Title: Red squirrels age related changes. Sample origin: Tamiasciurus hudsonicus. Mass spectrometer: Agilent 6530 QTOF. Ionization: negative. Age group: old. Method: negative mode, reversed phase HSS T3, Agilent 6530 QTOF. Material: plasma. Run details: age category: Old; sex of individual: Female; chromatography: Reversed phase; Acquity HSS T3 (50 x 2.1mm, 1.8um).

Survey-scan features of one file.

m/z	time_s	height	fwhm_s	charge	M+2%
375.177	1273	5.4e3	4	-	-
657.413	1273	4.4e3	3	1	-
447.169	1273	2.9e3	6	1	-
443.087	1273	2.3e3	4	1	77
719.373	1273	1.7e3	4	1	-
651.411	1273	1.7e3	4	1	-
443.161	1273	2.4e3	6	-	-
415.259	1273	2.1e3	7	-	-
436.115	1273	2.0e3	6	-	-
417.139	1273	2.0e3	4	1	-
446.141	1273	1.9e3	6	-	-
335.224	1274	3.5e3	6	-	-
807.418	1274	3.8e3	5	1	-
376.211	1274	3.1e3	3	-	-
477.319	1274	2.0e3	4	1	-
405.251	1275	4.0e3	9	1	35
283.192	1275	3.3e3	4	-	-
397.256	1275	3.2e3	4	-	-
337.236	1275	2.7e3	11	-	-
403.238	1275	5.6e3	4	1	-
305.182	1275	2.9e3	5	-	-
593.368	1276	4.1e3	9	1	-
584.355	1276	3.4e3	5	1	-
697.380	1277	5.2e3	4	1	16
267.190	1277	2.0e3	7	-	-
604.326	1277	2.0e3	7	-	-
383.241	1277	1.0e4	4	1	-
333.206	1277	6.0e3	5	1	-
373.213	1277	5.0e3	5	-	-
307.191	1277	3.8e3	4	1	-
375.204	1277	2.2e3	2	-	-
229.181	1278	3.1e3	5	-	-
404.140	1278	1.6e3	4	-	-
369.263	1278	4.1e3	4	1	-
359.234	1278	2.1e3	4	-	-
435.274	1279	5.3e3	5	1	-
423.286	1279	3.0e3	4	1	-
365.222	1279	2.0e3	3	-	-
451.304	1280	3.2e3	5	1	-
242.943	1280	1.6e3	9	-	-
389.269	1281	3.8e3	3	1	41
343.249	1281	2.2e3	4	-	-
823.447	1281	1.9e3	4	-	-
337.234	1281	2.5e3	4	-	-
102.954	1282	2.2e3	8	-	-
289.121	1282	1.8e3	33	-	-
633.399	1282	2.6e3	4	1	23
329.181	1283	6.0e3	4	1	-
405.261	1283	4.0e3	5	1	-
333.136	1283	2.4e3	15	-	-
512.301	1284	4.4e3	4	1	13
173.926	1284	2.0e3	17	-	-
367.247	1285	3.1e3	16	1	-
582.342	1285	6.7e3	4	1	-
681.388	1285	3.2e3	5	1	21
536.302	1285	2.3e3	4	-	-
357.225	1285	1.8e3	6	-	-
509.280	1286	2.3e3	4	-	-
307.223	1286	4.0e3	3	1	-
269.212	1287	9.8e3	4	1	-
593.369	1287	7.6e3	4	1	17
651.410	1287	4.9e3	4	1	14
267.191	1287	2.7e3	4	-	-
309.198	1287	2.2e3	3	-	-
395.155	1287	2.1e3	4	-	-
604.324	1287	1.9e3	5	-	-
297.231	1287	3.4e3	4	-	-
524.300	1287	2.1e3	4	1	-
110.976	1287	1.8e3	211	-	-
332.216	1287	1.7e3	8	-	-
636.353	1288	2.4e3	5	1	-
496.306	1288	1.8e3	4	-	-
243.196	1288	1.7e3	5	-	-
465.316	1288	2.1e3	8	1	-
325.234	1289	3.4e3	10	1	-
633.400	1289	2.0e3	4	1	-
102.950	1289	1.7e3	8	-	-
248.961	1290	1.8e3	42	-	-
371.240	1290	2.1e3	3	-	-
637.358	1291	2.0e3	6	1	-
391.278	1291	1.7e3	7	-	-
385.202	1291	4.7e3	4	1	-
451.306	1291	4.6e3	10	-	-
415.267	1291	2.4e3	6	-	-
283.228	1292	5.2e3	4	1	-
387.238	1292	5.1e3	4	1	-
537.375	1292	2.6e3	4	-	-
512.300	1292	2.4e3	4	-	-
307.204	1292	2.3e3	5	-	-
299.222	1292	5.3e3	4	1	-
335.221	1292	4.1e3	6	1	-
293.365	1292	2.1e3	3	-	-
319.222	1292	1.9e3	4	1	-
410.194	1293	2.1e3	5	-	-
373.158	1293	4.2e3	4	1	-
451.173	1293	2.0e3	6	-	-
269.212	1294	1.0e4	4	1	-
775.390	1294	4.8e3	7	1	17
906.534	1294	3.9e3	11	1	-
243.197	1295	6.5e3	3	1	-
